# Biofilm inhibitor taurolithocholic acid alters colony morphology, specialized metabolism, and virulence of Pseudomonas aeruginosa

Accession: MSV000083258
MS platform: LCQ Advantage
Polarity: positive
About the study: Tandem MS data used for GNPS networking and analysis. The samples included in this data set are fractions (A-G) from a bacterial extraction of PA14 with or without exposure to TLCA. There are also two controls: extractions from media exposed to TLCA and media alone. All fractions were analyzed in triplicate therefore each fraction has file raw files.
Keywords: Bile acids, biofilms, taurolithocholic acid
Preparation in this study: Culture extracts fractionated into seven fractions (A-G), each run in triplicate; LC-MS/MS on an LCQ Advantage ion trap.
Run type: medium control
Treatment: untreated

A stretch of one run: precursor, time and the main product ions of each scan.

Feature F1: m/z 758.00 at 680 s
HIGH (above 40% of base peak): 298.47 358.49 502.70 | MID (10-40%): 265.00 266.87 280.96 312.53 372.42 414.73 428.63

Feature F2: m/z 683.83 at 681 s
HIGH (above 40% of base peak): 358.65 428.77 | MID (10-40%): 241.00 284.85 340.72 342.22 354.86 358.04 460.64 | LOW (below 10%): 412.88

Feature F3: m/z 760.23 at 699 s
HIGH (above 40% of base peak): 280.73 298.18 298.80 299.52 300.46 358.17 503.88 | MID (10-40%): 267.10 355.05 359.48

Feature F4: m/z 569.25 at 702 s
HIGH (above 40% of base peak): 370.59 380.09 442.82 467.40 484.77 522.91 526.02 550.71 558.13 561.41

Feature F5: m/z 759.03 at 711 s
HIGH (above 40% of base peak): 298.51 428.83 | MID (10-40%): 282.61 299.46 358.34 502.71 503.79 615.45 | LOW (below 10%): 280.77 312.34

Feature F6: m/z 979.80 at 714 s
HIGH (above 40% of base peak): 428.86 | MID (10-40%): 280.94 298.02 298.76 325.19 344.78 358.42 502.76 | LOW (below 10%): 354.74 386.52

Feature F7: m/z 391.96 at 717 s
HIGH (above 40% of base peak): 148.99 278.76 | MID (10-40%): 166.71 260.50 | LOW (below 10%): 167.53 279.86 320.57

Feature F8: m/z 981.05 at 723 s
HIGH (above 40% of base peak): 324.96 326.91 357.39 428.74 429.85 503.14 | MID (10-40%): 281.02 358.44 359.45 369.03

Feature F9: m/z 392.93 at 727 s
HIGH (above 40% of base peak): 148.97 150.06 278.76 279.71 | MID (10-40%): 166.70 167.69 261.41 280.70 | LOW (below 10%): 151.04 351.73

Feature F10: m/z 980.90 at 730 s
HIGH (above 40% of base peak): 355.88 358.50 428.86 429.89 | MID (10-40%): 326.89 344.54 354.65 359.43 503.80 947.38

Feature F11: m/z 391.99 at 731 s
HIGH (above 40% of base peak): 149.00 166.76 278.71 | MID (10-40%): 260.44 | LOW (below 10%): 150.00 261.50 279.81

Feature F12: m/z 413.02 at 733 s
HIGH (above 40% of base peak): 300.86 384.68 413.10 | MID (10-40%): 266.89 300.25 330.82 369.42 380.99 386.29 393.79
